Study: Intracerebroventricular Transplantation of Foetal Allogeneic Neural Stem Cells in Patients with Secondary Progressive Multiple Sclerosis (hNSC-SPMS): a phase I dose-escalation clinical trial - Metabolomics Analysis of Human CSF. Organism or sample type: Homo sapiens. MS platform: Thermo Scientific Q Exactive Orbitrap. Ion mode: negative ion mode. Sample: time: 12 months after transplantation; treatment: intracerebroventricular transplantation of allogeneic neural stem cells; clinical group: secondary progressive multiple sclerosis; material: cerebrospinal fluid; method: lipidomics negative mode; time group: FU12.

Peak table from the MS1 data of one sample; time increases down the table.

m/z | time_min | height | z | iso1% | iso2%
228.0254 | 1.16 | 1.1e4 | - | - | -
197.1173 | 1.16 | 1.1e4 | - | - | -
299.0510 | 1.17 | 1.8e4 | - | - | -
156.1020 | 1.17 | 1.8e4 | - | - | -
288.1817 | 1.17 | 1.4e4 | - | - | -
204.9398 | 1.17 | 1.2e4 | - | - | -
231.0899 | 1.17 | 1.1e4 | - | - | -
233.1048 | 1.17 | 1.1e4 | - | - | -
136.0756 | 1.17 | 9.5e3 | - | - | -
223.1199 | 1.17 | 6.9e4 | - | - | -
236.1043 | 1.17 | 1.8e4 | - | - | -
249.1239 | 1.17 | 1.7e4 | - | - | -
257.2397 | 1.17 | 1.6e4 | - | - | -
239.1613 | 1.17 | 1.4e4 | - | - | -
206.9057 | 1.17 | 1.3e4 | - | - | -
201.1029 | 1.17 | 1.2e4 | - | - | -
137.0708 | 1.18 | 9.9e4 | - | - | -
200.0821 | 1.18 | 2.2e4 | - | - | -
212.1403 | 1.18 | 1.3e4 | - | - | -
208.0969 | 1.18 | 1.3e4 | - | - | -
158.0351 | 1.18 | 1.2e4 | - | - | -
212.0750 | 1.18 | 1.1e4 | - | - | -
303.1829 | 1.18 | 1.1e4 | - | - | -
148.0868 | 1.18 | 8.9e3 | - | - | -
381.0095 | 1.18 | 8.6e3 | - | - | -
225.1598 | 1.19 | 1.7e4 | - | - | -
265.1674 | 1.19 | 1.5e4 | - | - | -
274.1563 | 1.19 | 1.3e4 | - | - | -
234.8713 | 1.19 | 1.3e4 | - | - | -
214.1085 | 1.19 | 1.2e4 | - | - | -
167.1179 | 1.19 | 1.1e4 | - | - | -
522.0832 | 1.19 | 1.0e4 | - | - | -
179.0818 | 1.19 | 4.4e4 | - | - | -
431.1232 | 1.19 | 2.6e4 | - | - | -
227.1398 | 1.19 | 2.2e4 | - | - | -
184.1082 | 1.19 | 2.0e4 | - | - | -
278.1508 | 1.19 | 1.9e4 | - | - | -
179.1180 | 1.19 | 1.7e4 | - | - | -
294.1824 | 1.19 | 1.5e4 | - | - | -
134.0460 | 1.19 | 1.4e4 | - | - | -
595.1002 | 1.19 | 1.4e4 | - | - | -
237.1362 | 1.19 | 1.3e4 | - | - | -
252.1604 | 1.19 | 1.3e4 | - | - | -
169.0859 | 1.19 | 1.2e4 | - | - | -
189.1239 | 1.19 | 1.2e4 | - | - | -
301.0056 | 1.20 | 2.9e4 | - | - | -
187.0975 | 1.20 | 1.3e4 | - | - | -
171.0767 | 1.20 | 1.3e4 | - | - | -
214.1889 | 1.20 | 1.3e4 | - | - | -
218.9986 | 1.20 | 1.2e4 | - | - | -
185.0819 | 1.20 | 1.1e4 | - | - | -
226.1077 | 1.20 | 1.1e4 | - | - | -
154.0974 | 1.20 | 2.4e4 | - | - | -
237.0434 | 1.20 | 1.1e4 | - | - | -
150.0662 | 1.21 | 9.2e4 | - | - | -
167.0817 | 1.21 | 6.8e4 | - | - | -
148.0757 | 1.21 | 3.9e4 | - | - | -
223.0810 | 1.21 | 3.7e4 | - | - | -
745.1383 | 1.21 | 2.8e4 | - | - | -
225.1852 | 1.21 | 1.5e4 | - | - | -
222.3163 | 1.21 | 1.4e4 | - | - | -
237.9918 | 1.21 | 1.3e4 | - | - | -
225.7568 | 1.21 | 1.1e4 | - | - | -
226.1439 | 1.22 | 2.7e4 | - | - | -
218.1291 | 1.22 | 1.6e4 | - | - | -
228.1138 | 1.22 | 1.4e4 | - | - | -
160.0970 | 1.22 | 1.4e4 | - | - | -
284.1695 | 1.22 | 1.2e4 | - | - | -
160.9345 | 1.22 | 1.2e4 | - | - | -
245.1042 | 1.22 | 1.1e4 | - | - | -
308.1980 | 1.22 | 1.1e4 | - | - | -
221.1039 | 1.22 | 1.0e4 | - | - | -
138.0742 | 1.22 | 9.5e3 | - | - | -
188.0096 | 1.22 | 1.7e4 | - | - | -
244.1554 | 1.22 | 1.5e4 | - | - | -
226.1559 | 1.22 | 1.0e4 | - | - | -
233.1047 | 1.23 | 1.5e4 | - | - | -
341.2081 | 1.23 | 1.0e4 | - | - | -
499.0899 | 1.24 | 1.6e4 | - | - | -
184.1167 | 1.24 | 1.1e4 | - | - | -
194.9815 | 1.24 | 1.1e4 | - | - | -
129.0544 | 1.24 | 9.3e3 | - | - | -
243.1354 | 1.25 | 1.1e4 | - | - | -
242.8732 | 1.25 | 1.1e4 | - | - | -
204.9399 | 1.25 | 1.0e4 | - | - | -
387.0259 | 1.25 | 1.0e4 | - | - | -
168.0018 | 1.25 | 1.4e4 | - | - | -
143.0451 | 1.26 | 6.9e4 | - | - | -
219.0074 | 1.26 | 1.9e4 | - | - | -
179.0557 | 1.26 | 1.0e4 | - | - | -
154.0610 | 1.26 | 9.7e3 | - | - | -
154.0863 | 1.27 | 5.1e4 | - | - | -
240.1356 | 1.27 | 1.4e4 | - | - | -
344.9987 | 1.27 | 1.1e4 | - | - | -
146.0235 | 1.27 | 8.9e3 | - | - | -
271.1660 | 1.27 | 1.3e4 | - | - | -
241.1194 | 1.27 | 1.3e4 | - | - | -
184.1336 | 1.27 | 8.6e3 | - | - | -
150.0662 | 1.28 | 9.5e4 | - | - | -
147.0553 | 1.28 | 3.1e4 | - | - | -
286.1664 | 1.28 | 2.9e4 | - | - | -
216.1235 | 1.28 | 2.2e4 | - | - | -
245.1508 | 1.28 | 1.5e4 | - | - | -
173.1175 | 1.28 | 1.3e4 | - | - | -
296.1614 | 1.28 | 1.1e4 | - | - | -
316.0574 | 1.28 | 1.1e4 | - | - | -
126.9036 | 1.28 | 9.4e3 | - | - | -
164.0819 | 1.29 | 7.5e4 | 1 | 15 | -
194.0815 | 1.29 | 1.5e4 | - | - | -
209.0672 | 1.29 | 1.3e4 | - | - | -
746.1371 | 1.29 | 1.2e4 | - | - | -
381.0089 | 1.29 | 1.2e4 | - | - | -
671.0991 | 1.29 | 1.1e4 | - | - | -
142.0497 | 1.29 | 9.7e3 | - | - | -
251.1511 | 1.29 | 9.5e3 | - | - | -
238.9899 | 1.30 | 1.7e4 | - | - | -
288.1814 | 1.30 | 1.3e4 | - | - | -
210.1130 | 1.31 | 1.9e4 | - | - | -
176.0919 | 1.31 | 1.4e4 | - | - | -
156.0767 | 1.31 | 1.3e4 | - | - | -
129.9746 | 1.31 | 7.5e3 | - | - | -
136.0756 | 1.31 | 7.3e3 | - | - | -
148.0756 | 1.32 | 5.2e4 | - | - | -
222.9326 | 1.32 | 4.7e4 | - | - | -
262.1559 | 1.32 | 3.8e4 | - | - | -
138.0549 | 1.32 | 3.1e4 | - | - | -
228.2048 | 1.32 | 2.8e4 | - | - | -
284.1696 | 1.32 | 2.0e4 | - | - | -
251.1402 | 1.32 | 1.9e4 | - | - | -
134.0599 | 1.32 | 1.7e4 | - | - | -
194.1176 | 1.32 | 1.6e4 | - | - | -
200.1731 | 1.32 | 1.6e4 | - | - | -
206.9056 | 1.32 | 1.4e4 | - | - | -
131.0349 | 1.32 | 1.2e4 | - | - | -
138.0911 | 1.32 | 8.7e3 | - | - | -
160.0871 | 1.32 | 7.8e3 | - | - | -
447.1340 | 1.33 | 5.6e4 | - | - | -
497.1672 | 1.33 | 3.3e4 | - | - | -
265.1557 | 1.33 | 2.6e4 | - | - | -
209.0929 | 1.33 | 2.5e4 | - | - | -
270.2152 | 1.33 | 1.8e4 | - | - | -
189.1239 | 1.33 | 1.4e4 | - | - | -
130.0649 | 1.33 | 7.7e3 | - | - | -
164.0819 | 1.33 | 8.0e4 | - | - | -
212.1032 | 1.33 | 3.3e4 | - | - | -
436.2055 | 1.33 | 2.7e4 | - | - | -
238.1558 | 1.33 | 2.1e4 | - | - | -
223.6812 | 1.33 | 1.5e4 | - | - | -
179.0701 | 1.33 | 1.1e4 | - | - | -
137.0708 | 1.34 | 9.6e4 | - | - | -
195.1134 | 1.34 | 7.3e4 | - | - | -
172.0970 | 1.34 | 3.4e4 | - | - | -
233.1291 | 1.34 | 2.3e4 | - | - | -
279.1718 | 1.34 | 2.1e4 | - | - | -
447.0823 | 1.34 | 1.7e4 | - | - | -
175.0614 | 1.34 | 1.1e4 | - | - | -
223.1329 | 1.34 | 4.6e4 | - | - | -
253.2168 | 1.34 | 3.1e4 | - | - | -
271.2281 | 1.34 | 1.8e4 | - | - | -
399.0273 | 1.34 | 1.7e4 | - | - | -
301.1442 | 1.34 | 1.4e4 | - | - | -
135.0440 | 1.34 | 1.1e4 | - | - | -
248.0793 | 1.35 | 5.3e4 | - | - | -
160.0507 | 1.35 | 1.6e4 | - | - | -
425.0396 | 1.35 | 1.2e4 | - | - | -
154.9461 | 1.35 | 9.8e3 | - | - | -
141.0531 | 1.35 | 8.0e3 | - | - | -
155.0898 | 1.35 | 7.6e3 | - | - | -
226.9867 | 1.36 | 8.3e4 | - | - | -
202.0286 | 1.36 | 6.6e4 | - | - | -
255.0546 | 1.36 | 2.8e4 | - | - | -
399.0400 | 1.36 | 1.7e4 | - | - | -
134.0711 | 1.36 | 7.1e3 | - | - | -
319.0335 | 1.36 | 1.2e5 | 1 | 20 | -
227.1651 | 1.36 | 2.9e4 | - | - | -
229.1092 | 1.36 | 2.2e4 | - | - | -
129.0909 | 1.36 | 9.5e3 | - | - | -
149.0708 | 1.37 | 7.7e4 | - | - | -
284.1618 | 1.37 | 3.5e4 | - | - | -
237.1241 | 1.37 | 2.4e4 | - | - | -
264.1354 | 1.37 | 2.3e4 | - | - | -
267.1714 | 1.37 | 2.2e4 | - | - | -
180.0769 | 1.37 | 2.1e4 | - | - | -
242.1395 | 1.37 | 1.8e4 | - | - | -
284.1700 | 1.37 | 1.7e4 | - | - | -
222.3165 | 1.37 | 1.7e4 | - | - | -
163.0503 | 1.37 | 1.2e4 | - | - | -
159.1014 | 1.37 | 1.0e4 | - | - | -
146.0599 | 1.37 | 8.4e3 | - | - | -
377.0580 | 1.38 | 5.2e4 | - | - | -
255.1963 | 1.38 | 3.0e4 | - | - | -
199.1082 | 1.38 | 2.0e4 | - | - | -
253.1551 | 1.38 | 1.8e4 | - | - | -
210.1326 | 1.38 | 1.5e4 | - | - | -
353.0137 | 1.38 | 1.4e4 | - | - | -
143.0813 | 1.38 | 1.2e4 | - | - | -
158.1255 | 1.38 | 1.1e4 | - | - | -
183.1379 | 1.38 | 1.1e4 | - | - | -
197.1171 | 1.38 | 9.2e3 | - | - | -
155.0702 | 1.38 | 9.1e3 | - | - | -
